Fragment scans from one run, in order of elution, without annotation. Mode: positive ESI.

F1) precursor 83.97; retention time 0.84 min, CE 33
83.90 = 100

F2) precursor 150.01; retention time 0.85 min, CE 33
102.83 = 1 | 121.00 = 1 | 122.08 = 1 | 123.10 = 3 | 130.90 = 2 | 131.84 = 5 | 132.91 = 2 | 150.04 = 100

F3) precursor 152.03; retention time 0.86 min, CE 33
108.91 = 5 | 123.04 = 72 | 124.08 = 13 | 132.97 = 10 | 134.11 = 26 | 134.90 = 100 | 152.04 = 14

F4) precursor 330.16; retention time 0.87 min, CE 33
162.86 = 3 | 240.95 = 5 | 258.92 = 38 | 277.04 = 7 | 294.94 = 100 | 312.35 = 4 | 313.14 = 6

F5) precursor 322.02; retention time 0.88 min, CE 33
278.00 = 100

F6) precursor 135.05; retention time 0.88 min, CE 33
87.91 = 7 | 88.91 = 100 | 106.18 = 7 | 106.84 = 31 | 115.88 = 17 | 116.81 = 13 | 135.09 = 41

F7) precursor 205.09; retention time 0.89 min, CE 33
149.12 = 3 | 169.16 = 6 | 169.98 = 20 | 184.15 = 3 | 186.17 = 25 | 187.12 = 100 | 188.08 = 5

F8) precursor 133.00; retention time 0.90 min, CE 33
72.89 = 8 | 73.81 = 4 | 85.91 = 22 | 87.00 = 91 | 87.92 = 4 | 88.92 = 3 | 96.85 = 4 | 100.81 = 13 | 103.83 = 4 | 104.89 = 9 | 113.98 = 40 | 115.03 = 21 | 116.06 = 6 | 133.01 = 100

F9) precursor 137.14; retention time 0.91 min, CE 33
135.90 = 100 | 136.98 = 10

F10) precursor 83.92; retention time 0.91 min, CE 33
83.80 = 100

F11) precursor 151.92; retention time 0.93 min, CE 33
108.98 = 3 | 109.99 = 4 | 122.94 = 9 | 123.98 = 2 | 133.06 = 2 | 134.18 = 1 | 135.00 = 28 | 136.07 = 2 | 151.90 = 100

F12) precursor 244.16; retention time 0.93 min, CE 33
83.87 = 100 | 84.94 = 4 | 215.22 = 42 | 216.26 = 6 | 227.13 = 4

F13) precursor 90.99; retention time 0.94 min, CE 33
61.95 = 4 | 72.84 = 9 | 90.87 = 100

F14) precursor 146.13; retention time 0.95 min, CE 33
59.78 = 7 | 85.96 = 13 | 86.87 = 50 | 104.00 = 40 | 126.99 = 4 | 127.97 = 65 | 128.88 = 33 | 129.82 = 3 | 146.07 = 100

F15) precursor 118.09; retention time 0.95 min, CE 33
71.91 = 100 | 118.06 = 23

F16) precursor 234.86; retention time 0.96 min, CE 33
71.93 = 3 | 117.89 = 100 | 189.10 = 4 | 189.87 = 12 | 217.00 = 9

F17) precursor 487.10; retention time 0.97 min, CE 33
243.93 = 100

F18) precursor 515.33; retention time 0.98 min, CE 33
258.25 = 7 | 284.13 = 12 | 297.32 = 7 | 298.24 = 4 | 341.21 = 100 | 342.22 = 19 | 432.38 = 25 | 433.36 = 6 | 458.36 = 32 | 459.38 = 8 | 469.35 = 23 | 470.37 = 4 | 472.30 = 9 | 484.34 = 4 | 497.43 = 22 | 498.52 = 6

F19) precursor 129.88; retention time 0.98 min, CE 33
84.91 = 11 | 111.85 = 100 | 130.03 = 90

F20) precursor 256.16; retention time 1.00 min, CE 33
123.90 = 100

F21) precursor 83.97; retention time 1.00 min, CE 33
83.85 = 100

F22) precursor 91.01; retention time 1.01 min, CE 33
61.89 = 1 | 72.93 = 7 | 90.93 = 100

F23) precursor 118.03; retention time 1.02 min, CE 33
71.89 = 100 | 99.94 = 4 | 117.97 = 77

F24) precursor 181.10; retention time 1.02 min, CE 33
132.00 = 4 | 132.97 = 62 | 134.00 = 100 | 134.92 = 24 | 162.09 = 11 | 162.92 = 29 | 164.00 = 5

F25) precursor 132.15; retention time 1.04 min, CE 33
68.90 = 3 | 85.97 = 1 | 86.85 = 4 | 113.03 = 1 | 113.95 = 3 | 115.01 = 1 | 132.06 = 100

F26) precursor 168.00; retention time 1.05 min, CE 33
150.03 = 100

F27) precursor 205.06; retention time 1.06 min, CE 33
149.01 = 8 | 169.16 = 9 | 170.11 = 30 | 185.99 = 39 | 187.06 = 100 | 187.90 = 5

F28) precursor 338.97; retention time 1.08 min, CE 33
123.90 = 7 | 152.99 = 5 | 169.98 = 100

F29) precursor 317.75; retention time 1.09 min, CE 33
129.07 = 11 | 130.04 = 4 | 131.95 = 6 | 149.08 = 100 | 168.92 = 17 | 169.98 = 16 | 171.05 = 7 | 185.16 = 9 | 199.36 = 3 | 235.19 = 4 | 236.01 = 3 | 237.14 = 6 | 261.93 = 8 | 270.12 = 3 | 271.09 = 14 | 281.24 = 14 | 282.36 = 6 | 289.19 = 3 | 299.23 = 19 | 300.23 = 14 | 301.41 = 7

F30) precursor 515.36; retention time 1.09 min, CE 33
258.07 = 7 | 284.20 = 15 | 295.12 = 10 | 297.26 = 6 | 298.23 = 6 | 341.29 = 74 | 342.42 = 13 | 432.22 = 55 | 433.39 = 14 | 446.42 = 4 | 458.36 = 100 | 459.31 = 21 | 469.35 = 14 | 470.48 = 4 | 472.29 = 33 | 473.45 = 9 | 484.37 = 9 | 497.33 = 21 | 498.45 = 6

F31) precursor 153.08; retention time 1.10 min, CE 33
106.95 = 27 | 124.87 = 3 | 135.94 = 100

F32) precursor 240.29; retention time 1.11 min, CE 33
197.01 = 100 | 198.10 = 13 | 211.18 = 29 | 212.12 = 4 | 223.10 = 4

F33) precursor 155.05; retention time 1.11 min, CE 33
106.94 = 7 | 108.02 = 27 | 109.05 = 23 | 136.90 = 100 | 137.96 = 72

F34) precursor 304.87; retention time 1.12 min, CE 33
135.96 = 6 | 152.97 = 100

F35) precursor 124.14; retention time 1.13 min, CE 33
123.12 = 7 | 123.91 = 100

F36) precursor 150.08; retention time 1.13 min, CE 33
103.95 = 31 | 131.93 = 6 | 132.86 = 100

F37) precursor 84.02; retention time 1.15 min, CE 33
83.89 = 100

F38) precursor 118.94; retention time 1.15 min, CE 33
71.93 = 67 | 72.84 = 10 | 74.87 = 6 | 90.90 = 12 | 98.96 = 2 | 99.87 = 14 | 100.96 = 17 | 102.01 = 4 | 118.84 = 100

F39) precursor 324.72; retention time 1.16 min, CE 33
99.86 = 13 | 111.86 = 16 | 162.00 = 11 | 163.10 = 84 | 191.22 = 14 | 240.31 = 19 | 257.22 = 17 | 258.41 = 19 | 261.23 = 11 | 262.39 = 10 | 268.03 = 12 | 278.13 = 48 | 279.31 = 27 | 280.09 = 13 | 280.93 = 11 | 281.54 = 18 | 286.26 = 18 | 289.50 = 25 | 292.20 = 22 | 295.70 = 30 | 306.11 = 100 | 307.19 = 86

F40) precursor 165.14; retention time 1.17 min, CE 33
83.89 = 5 | 84.95 = 6 | 106.01 = 21 | 106.98 = 42 | 120.96 = 9 | 130.99 = 11 | 131.97 = 16 | 133.00 = 100 | 134.06 = 5

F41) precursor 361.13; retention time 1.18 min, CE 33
160.99 = 4 | 162.19 = 17 | 163.01 = 100 | 198.98 = 6 | 280.89 = 4 | 298.09 = 5 | 301.23 = 3 | 314.13 = 13 | 315.14 = 9 | 316.20 = 7 | 322.87 = 7 | 324.12 = 33 | 324.83 = 57 | 325.69 = 4 | 332.55 = 7 | 338.10 = 4 | 342.20 = 11 | 343.01 = 12 | 344.20 = 12 | 351.17 = 3

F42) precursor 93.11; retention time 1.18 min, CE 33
70.13 = 2 | 74.86 = 12 | 92.98 = 100

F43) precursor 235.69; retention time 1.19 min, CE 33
146.04 = 12 | 159.01 = 26 | 163.10 = 19 | 176.26 = 33 | 179.17 = 58 | 179.97 = 11 | 185.14 = 15 | 189.04 = 56 | 189.95 = 56 | 191.12 = 11 | 193.05 = 11 | 199.12 = 11 | 200.16 = 15 | 201.20 = 11 | 202.98 = 20 | 204.01 = 16 | 207.13 = 27 | 208.00 = 21 | 216.90 = 89 | 217.95 = 100 | 218.94 = 28 | 226.88 = 16

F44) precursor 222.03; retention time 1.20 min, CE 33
112.93 = 9 | 169.02 = 11 | 186.76 = 100 | 203.54 = 4 | 204.28 = 10 | 204.95 = 13

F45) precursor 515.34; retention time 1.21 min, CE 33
258.08 = 9 | 284.10 = 17 | 295.24 = 3 | 297.26 = 11 | 298.37 = 6 | 310.24 = 4 | 341.26 = 100 | 342.24 = 20 | 432.36 = 46 | 433.43 = 9 | 458.26 = 73 | 459.43 = 17 | 469.41 = 20 | 470.50 = 6 | 472.35 = 19 | 473.27 = 5 | 484.39 = 4 | 497.41 = 21 | 498.43 = 6

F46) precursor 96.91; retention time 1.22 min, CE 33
69.05 = 2 | 96.97 = 100

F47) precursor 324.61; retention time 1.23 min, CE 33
99.97 = 14 | 120.00 = 10 | 163.10 = 10 | 193.09 = 18 | 226.15 = 14 | 245.10 = 14 | 258.36 = 9 | 263.15 = 21 | 277.84 = 35 | 279.19 = 12 | 281.04 = 10 | 287.35 = 46 | 288.46 = 18 | 292.21 = 25 | 295.67 = 11 | 305.36 = 56 | 306.41 = 100 | 307.30 = 64 | 308.25 = 10 | 315.04 = 20 | 315.91 = 14 | 317.61 = 21

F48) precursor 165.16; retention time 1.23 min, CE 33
84.06 = 5 | 85.01 = 7 | 105.90 = 21 | 106.90 = 43 | 120.02 = 3 | 121.00 = 10 | 130.91 = 12 | 131.92 = 18 | 132.97 = 100 | 133.93 = 5

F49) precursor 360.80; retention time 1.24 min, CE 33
161.11 = 20 | 163.19 = 64 | 213.09 = 12 | 219.09 = 12 | 258.20 = 20 | 271.55 = 9 | 280.91 = 8 | 286.80 = 14 | 294.35 = 16 | 295.36 = 11 | 313.98 = 25 | 315.12 = 8 | 322.31 = 11 | 324.17 = 23 | 324.95 = 25 | 328.02 = 14 | 330.85 = 8 | 341.67 = 21 | 342.76 = 100 | 344.04 = 58 | 350.25 = 9 | 352.60 = 13

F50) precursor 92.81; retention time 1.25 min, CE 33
56.73 = 2 | 61.97 = 2 | 69.38 = 1 | 74.05 = 1 | 74.92 = 13 | 82.96 = 7 | 92.95 = 100

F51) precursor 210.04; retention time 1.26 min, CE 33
175.00 = 5 | 177.96 = 8 | 192.90 = 100

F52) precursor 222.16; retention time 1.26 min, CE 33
112.99 = 11 | 169.04 = 12 | 186.26 = 13 | 186.91 = 100 | 204.15 = 15 | 204.90 = 18

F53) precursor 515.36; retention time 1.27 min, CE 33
341.19 = 13 | 432.18 = 10 | 458.38 = 12 | 459.45 = 3 | 469.30 = 100 | 470.32 = 25 | 472.23 = 4 | 497.35 = 8

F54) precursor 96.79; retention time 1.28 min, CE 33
55.00 = 1 | 67.89 = 1 | 68.92 = 1 | 77.87 = 1 | 78.99 = 1 | 81.10 = 1 | 96.81 = 100

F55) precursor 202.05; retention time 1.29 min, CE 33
61.87 = 8 | 102.02 = 100 | 146.10 = 11

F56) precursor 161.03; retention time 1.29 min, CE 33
87.03 = 1 | 99.99 = 1 | 118.03 = 7 | 119.06 = 1 | 129.95 = 1 | 131.92 = 1 | 133.01 = 1 | 142.08 = 1 | 143.09 = 1 | 144.03 = 2 | 146.15 = 2 | 159.03 = 1 | 161.11 = 100

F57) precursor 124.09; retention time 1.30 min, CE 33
106.90 = 100 | 123.91 = 10

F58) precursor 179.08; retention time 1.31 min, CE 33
120.03 = 4 | 129.89 = 7 | 131.94 = 100 | 132.93 = 6 | 148.04 = 9 | 161.01 = 6 | 161.99 = 4

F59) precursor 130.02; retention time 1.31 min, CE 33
83.89 = 100 | 129.88 = 62

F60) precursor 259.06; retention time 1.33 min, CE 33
129.95 = 100

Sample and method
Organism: Nicotiana tabacum
Material: leaf
Method: LC-MS positive ion mode, Thermo LTQ
Strain: White Burley
Title: M-CMV infected Nicotiana tabacum
